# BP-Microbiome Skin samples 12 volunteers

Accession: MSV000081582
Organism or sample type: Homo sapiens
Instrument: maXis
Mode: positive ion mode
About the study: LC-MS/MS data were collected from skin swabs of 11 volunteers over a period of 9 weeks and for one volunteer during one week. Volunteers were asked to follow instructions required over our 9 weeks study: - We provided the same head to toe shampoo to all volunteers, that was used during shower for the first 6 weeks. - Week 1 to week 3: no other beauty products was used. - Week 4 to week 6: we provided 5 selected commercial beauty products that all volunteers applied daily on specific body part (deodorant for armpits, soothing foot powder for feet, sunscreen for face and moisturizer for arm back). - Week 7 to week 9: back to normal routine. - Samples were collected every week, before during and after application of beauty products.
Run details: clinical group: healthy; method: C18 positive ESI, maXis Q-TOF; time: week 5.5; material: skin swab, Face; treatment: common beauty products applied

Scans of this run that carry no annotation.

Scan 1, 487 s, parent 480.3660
480.366:999, 155.096:192, 474.342:191, 243.150:181, 340.209:121, 257.230:118, 216.924:116, 339.331:108, 210.112:107, 188.125:102

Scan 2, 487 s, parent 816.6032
816.597:999, 98.105:610, 417.310:593, 166.090:542, 314.111:525, 174.156:474, 385.236:474, 656.899:474, 282.252:466, 233.770:423

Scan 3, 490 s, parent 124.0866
124.089:999, 88.954:275

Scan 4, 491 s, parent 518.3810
518.380:999, 387.306:315, 105.072:310, 375.189:276, 181.121:256, 185.013:256, 516.396:256, 346.783:251, 354.268:251, 312.253:246

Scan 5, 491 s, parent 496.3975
188.127:999, 496.394:536, 174.166:326, 494.562:306, 86.063:258, 494.378:234, 349.275:230, 113.130:226, 189.136:218, 102.066:214

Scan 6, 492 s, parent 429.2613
429.259:999, 362.941:178, 227.160:127, 418.916:115, 89.057:113, 121.097:111, 226.961:103, 427.314:100, 202.891:98, 181.113:96

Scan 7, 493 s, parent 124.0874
124.085:999, 123.094:388

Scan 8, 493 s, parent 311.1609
161.093:999, 135.045:468, 258.894:432, 210.129:375, 291.267:317, 177.058:297, 242.847:286, 136.047:245, 255.130:239, 309.128:234

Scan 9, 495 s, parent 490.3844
115.113:999, 214.154:656, 117.091:581, 173.155:521, 185.131:482, 484.352:439, 193.141:361, 307.249:326, 233.177:319, 371.103:269

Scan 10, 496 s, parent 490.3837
115.113:999, 173.153:872, 117.092:583, 243.178:559, 272.197:527, 231.194:448, 185.134:390, 269.716:344, 291.215:337, 233.177:323

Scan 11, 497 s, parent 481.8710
173.153:999, 115.113:530, 117.091:301, 159.139:228, 175.132:199, 291.213:187, 188.126:177, 118.095:163, 365.723:160, 133.100:148

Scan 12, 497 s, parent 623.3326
623.333:999, 417.461:399, 394.262:387, 191.070:370, 318.165:365, 434.765:359, 437.226:348, 135.045:337, 291.912:337, 163.101:326

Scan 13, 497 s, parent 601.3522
135.044:999, 295.171:354, 161.093:253, 136.047:169, 296.190:158, 131.053:134, 137.055:125, 565.496:121, 372.249:117, 269.113:112

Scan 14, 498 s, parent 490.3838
173.154:999, 115.112:882, 117.091:482, 214.155:425, 175.132:347, 231.195:291, 185.135:185, 269.719:173, 81.031:141, 484.356:134

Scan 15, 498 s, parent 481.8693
173.154:999, 117.092:770, 115.112:572, 175.132:457, 188.127:443, 231.194:238, 289.234:205, 174.156:164, 291.223:163, 233.178:150

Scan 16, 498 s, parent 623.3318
623.335:999, 291.101:295, 309.110:131, 467.210:129, 468.224:105, 135.047:99, 236.156:98, 89.059:95, 291.148:87, 226.107:86

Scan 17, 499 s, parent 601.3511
135.044:999, 189.054:210, 269.116:171, 137.057:163, 136.051:135, 599.452:100, 177.114:99, 445.361:90, 135.076:87, 127.091:83

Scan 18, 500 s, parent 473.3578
188.127:999, 115.112:358, 175.137:328, 117.089:298, 115.075:262, 161.943:229, 102.059:223, 184.895:214, 137.106:211, 233.176:211

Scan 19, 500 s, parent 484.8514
115.113:999, 117.093:480, 174.158:346, 175.132:336, 173.153:299, 188.124:270, 81.031:222, 231.196:183, 233.177:175, 291.213:159

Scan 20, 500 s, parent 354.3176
354.320:999, 313.293:868, 331.303:799, 140.069:607, 333.356:584, 149.099:492, 111.044:484, 295.281:446, 131.087:438, 133.100:438

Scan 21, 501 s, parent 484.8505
115.114:999, 117.091:578, 81.028:350, 291.211:313, 173.154:309, 482.365:309, 185.137:296, 407.305:292, 234.177:285, 214.161:251

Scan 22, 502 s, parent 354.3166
354.317:999, 331.296:764, 331.370:605, 111.050:507, 150.100:462, 192.185:454, 349.309:439, 113.077:394, 287.187:394, 210.845:348

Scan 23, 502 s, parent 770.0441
493.804:999, 321.058:984, 159.104:926, 243.169:926, 193.129:911, 767.526:881, 161.048:852, 167.109:837, 349.294:837, 623.325:837

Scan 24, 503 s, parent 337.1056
337.103:999, 274.274:534, 296.906:465, 136.075:405, 90.983:396, 162.911:388, 235.890:388, 237.134:353, 318.807:310, 335.188:284

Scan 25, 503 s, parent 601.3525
295.098:999, 471.219:958, 215.107:792, 472.218:390, 189.053:334, 256.112:311, 135.044:299, 184.889:227, 216.109:223, 257.114:222

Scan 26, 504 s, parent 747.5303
747.529:999, 89.061:436, 337.101:424, 144.119:381, 164.100:381, 133.088:369, 497.314:327, 696.944:327, 534.404:321, 655.479:321

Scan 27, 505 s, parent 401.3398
401.345:999, 365.343:774, 163.144:564, 208.080:508, 379.274:491, 81.071:475, 261.896:475, 157.099:403, 208.212:403, 137.132:362

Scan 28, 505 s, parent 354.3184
313.298:999, 147.081:725, 331.304:681, 131.085:566, 78.001:504, 95.020:495, 314.284:469, 90.976:460, 354.322:460, 288.357:407

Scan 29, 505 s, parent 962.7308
960.714:999, 117.096:619, 185.151:575, 319.241:566, 424.296:539, 494.498:521, 554.250:513, 692.589:513, 115.113:504, 224.877:504

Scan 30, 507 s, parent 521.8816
243.178:999, 115.114:991, 117.091:931, 347.279:906, 175.140:889, 381.336:728, 272.701:694, 231.197:635, 311.291:593, 188.126:584

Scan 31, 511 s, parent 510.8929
115.112:999, 117.091:954, 173.153:799, 233.173:309, 175.134:305, 81.031:291, 231.194:291, 118.096:234, 101.099:168, 232.201:157

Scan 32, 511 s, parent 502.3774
175.132:999, 117.090:764, 291.216:491, 499.356:457, 115.113:410, 173.153:406, 145.123:346, 147.127:333, 461.254:324, 175.166:286

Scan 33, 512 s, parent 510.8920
173.154:999, 115.112:870, 117.091:704, 233.174:431, 175.132:420, 116.116:276, 231.196:261, 115.075:222, 185.136:213, 214.155:205

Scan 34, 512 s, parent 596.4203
593.443:999, 596.423:702, 587.902:493, 400.321:481, 585.431:405, 593.944:376, 328.744:364, 584.933:364, 587.412:330, 482.425:326

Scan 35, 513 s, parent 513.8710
115.112:999, 173.154:901, 117.090:768, 214.158:438, 175.131:413, 233.174:386, 101.098:371, 81.032:319, 231.195:312, 116.116:228

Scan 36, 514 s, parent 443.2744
441.335:999, 188.129:460, 149.133:446, 189.031:386, 427.353:373, 275.876:360, 387.107:353, 195.045:346, 193.217:340, 380.328:340

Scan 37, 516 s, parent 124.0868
124.087:999, 123.966:218, 123.089:114

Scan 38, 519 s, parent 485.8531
133.087:999, 351.203:939, 351.698:842, 477.841:681, 89.061:656, 188.125:656, 340.206:626, 188.106:575, 483.375:560, 475.861:555

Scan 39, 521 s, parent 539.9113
173.154:999, 115.112:806, 117.091:759, 233.174:405, 231.195:332, 101.094:254, 214.152:252, 289.231:252, 116.117:165, 175.133:157

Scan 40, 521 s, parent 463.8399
455.816:999, 243.144:806, 456.832:795, 329.184:782, 318.740:770, 265.198:746, 282.259:734, 318.200:734, 149.137:698, 270.873:698

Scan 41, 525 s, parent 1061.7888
173.154:999, 115.112:654, 231.193:552, 117.092:443, 289.234:366, 249.206:313, 329.938:296, 445.248:276, 309.239:264, 233.171:260

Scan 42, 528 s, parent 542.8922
173.155:999, 117.087:754, 407.300:670, 115.112:632, 481.378:567, 247.172:548, 249.208:451, 289.225:425, 125.094:419, 233.176:412

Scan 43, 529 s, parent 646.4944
646.490:999, 117.092:86, 233.174:81, 111.115:78, 99.036:71, 127.150:71, 617.398:70, 113.134:68, 134.971:66, 311.941:61

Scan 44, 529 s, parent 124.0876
124.088:999, 83.070:138

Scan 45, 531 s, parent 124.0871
124.087:999, 123.090:102, 124.037:102

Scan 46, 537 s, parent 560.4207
117.091:999, 173.157:640, 175.131:632, 115.076:521, 253.096:444, 233.172:389, 133.086:299, 115.113:295, 174.163:295, 308.726:282

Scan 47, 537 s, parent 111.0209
108.518:999, 99.514:674, 100.512:456, 106.014:237, 109.517:237, 101.593:165, 108.607:53

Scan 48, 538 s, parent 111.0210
109.021:999, 100.116:362

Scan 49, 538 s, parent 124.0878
124.087:999, 82.983:49

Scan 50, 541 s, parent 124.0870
124.088:999, 105.959:110

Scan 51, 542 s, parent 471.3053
469.373:999, 284.807:586, 207.171:439, 138.909:426, 188.128:356, 422.913:350, 162.910:331, 400.766:318, 375.112:312, 370.662:299

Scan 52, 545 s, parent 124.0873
124.087:999, 84.042:148

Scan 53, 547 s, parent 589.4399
117.091:999, 173.153:869, 175.139:835, 115.112:608, 285.810:430, 118.097:420, 587.409:400, 225.925:352, 243.948:352, 284.819:348

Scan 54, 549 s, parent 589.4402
175.131:999, 117.093:659, 173.152:477, 589.436:445, 586.918:436, 233.178:386, 308.244:372, 99.082:336, 428.466:336, 226.966:322

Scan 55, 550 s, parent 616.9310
115.114:999, 613.931:480, 380.766:419, 309.201:385, 134.090:380, 173.151:335, 387.225:335, 231.205:329, 101.098:324, 616.938:318

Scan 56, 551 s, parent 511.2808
142.939:999, 144.931:295, 226.963:253, 190.900:210, 342.767:192, 382.805:180, 469.371:180, 162.948:174, 240.125:171, 269.844:171

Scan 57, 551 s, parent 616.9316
173.155:999, 186.121:564, 269.720:557, 472.304:496, 207.023:488, 613.439:473, 614.531:473, 384.760:412, 461.347:412, 245.182:404

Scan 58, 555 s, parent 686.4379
686.436:999, 262.205:95, 666.472:95, 329.227:78, 199.128:72, 235.158:69, 100.086:67, 251.104:66, 181.949:64, 683.137:62

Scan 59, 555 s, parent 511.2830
142.939:999, 511.286:205, 162.944:134, 486.065:107, 299.288:103, 233.032:101, 288.978:100, 206.871:98, 178.878:96, 239.153:96

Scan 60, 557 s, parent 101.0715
101.073:999

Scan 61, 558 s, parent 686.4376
686.437:999, 554.328:169, 369.347:167, 625.908:165, 185.893:156, 275.916:154, 195.142:147, 387.283:134, 280.894:128, 305.190:128

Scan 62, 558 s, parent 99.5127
99.512:999

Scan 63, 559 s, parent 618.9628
117.091:999, 173.155:821, 175.130:633, 115.114:539, 349.261:466, 617.438:466, 284.810:455, 291.214:450, 155.903:403, 233.175:403

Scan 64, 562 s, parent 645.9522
115.114:999, 642.428:934, 186.126:625, 404.976:617, 135.003:593, 325.221:569, 308.300:544, 643.459:544, 99.083:536, 213.930:536

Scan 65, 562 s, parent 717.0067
173.158:999, 714.517:847, 640.445:839, 169.199:785, 216.919:776, 637.958:776, 717.015:696, 293.201:660, 317.896:660, 714.969:660

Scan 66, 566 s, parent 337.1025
337.103:999, 208.077:502, 270.939:349, 82.943:322, 320.285:289, 335.322:279, 170.934:273, 190.897:257, 151.096:240, 189.064:235

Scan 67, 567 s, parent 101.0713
101.071:999, 98.511:287

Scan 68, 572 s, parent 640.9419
272.197:999, 637.978:612, 243.180:599, 640.946:594, 418.245:368, 215.159:331, 351.266:331, 117.094:327, 246.054:318, 346.158:318

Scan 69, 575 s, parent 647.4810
173.156:999, 174.156:862, 107.965:834, 117.090:618, 115.112:597, 204.150:503, 234.835:496, 87.046:489, 211.168:474, 216.959:474

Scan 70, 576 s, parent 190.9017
190.902:999, 120.957:480, 116.974:424, 137.090:368, 104.005:336, 174.146:336, 91.051:320

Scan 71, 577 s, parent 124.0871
124.086:999, 107.054:74

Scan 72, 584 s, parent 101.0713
101.072:999, 98.008:298

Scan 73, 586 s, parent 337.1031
337.102:999, 184.886:703, 101.059:638, 243.905:509, 80.951:490, 208.912:481, 238.981:407, 200.956:398, 174.915:389, 302.800:361

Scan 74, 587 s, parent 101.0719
101.070:999

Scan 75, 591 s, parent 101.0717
101.070:999, 101.376:341, 101.216:147

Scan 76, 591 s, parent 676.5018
233.174:999, 173.154:746, 108.085:630, 336.927:595, 407.312:561, 231.192:554, 117.090:534, 243.185:534, 99.080:479, 472.201:472

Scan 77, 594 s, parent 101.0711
101.071:999, 98.008:222

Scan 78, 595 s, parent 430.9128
226.949:999, 158.963:318, 90.976:309, 362.932:286, 186.029:235, 81.062:197, 364.933:169, 293.842:153, 366.176:150, 429.250:146

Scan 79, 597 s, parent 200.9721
200.971:999, 140.960:469, 179.981:465, 184.985:431, 133.977:293, 177.960:289, 160.953:280, 166.029:280, 117.978:276, 116.971:263

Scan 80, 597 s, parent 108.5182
98.015:999, 99.016:171, 88.005:165, 91.015:142, 100.032:133, 74.948:123, 88.023:119, 100.014:115, 89.010:112, 97.009:110

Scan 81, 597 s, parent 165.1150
148.088:999, 84.962:831, 119.968:619, 135.975:610, 152.959:513, 117.956:495, 118.968:495, 162.009:477, 134.958:460, 83.929:451

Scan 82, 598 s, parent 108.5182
98.014:999, 96.012:227, 89.010:152, 90.949:135, 86.008:116, 87.007:108, 100.011:108, 105.011:101, 91.006:97, 88.023:92

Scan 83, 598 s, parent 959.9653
959.970:999, 882.531:208, 543.760:192, 834.958:186, 502.679:183, 497.916:173, 256.956:160, 392.807:154, 861.708:154, 303.824:150

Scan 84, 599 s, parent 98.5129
87.004:999, 96.010:575, 88.024:293, 97.010:132, 79.018:123, 95.014:71, 90.011:67, 78.000:56, 86.005:56, 86.870:41

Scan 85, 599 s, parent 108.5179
87.004:999, 98.015:599, 96.010:495, 90.948:359, 95.012:221, 99.017:205, 105.013:200, 86.004:199, 89.963:180, 90.966:109

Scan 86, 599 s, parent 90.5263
88.023:999, 79.018:396, 89.018:113, 87.005:107, 77.999:85, 87.986:77

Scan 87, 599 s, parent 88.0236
79.018:999, 86.009:911, 88.021:897

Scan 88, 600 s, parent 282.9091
259.893:999, 260.897:494, 231.902:450, 208.882:428, 247.891:403, 236.874:370, 241.883:345, 232.897:290, 226.895:262, 218.867:240

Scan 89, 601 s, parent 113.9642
113.965:999, 111.989:120, 94.046:118, 101.944:110, 102.010:108, 108.965:104, 84.031:75, 90.951:59, 90.993:37, 111.019:31

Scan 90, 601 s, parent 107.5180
86.004:999, 95.013:847, 90.949:831, 88.952:567, 99.018:559, 96.013:512, 88.002:480, 96.114:176

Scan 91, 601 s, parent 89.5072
87.005:999, 79.019:90, 86.011:72, 77.996:67

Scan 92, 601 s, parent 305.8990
282.883:999, 254.888:525, 190.872:495, 226.892:386, 264.872:324, 208.882:211, 284.887:210, 202.868:169, 238.893:159, 227.895:150
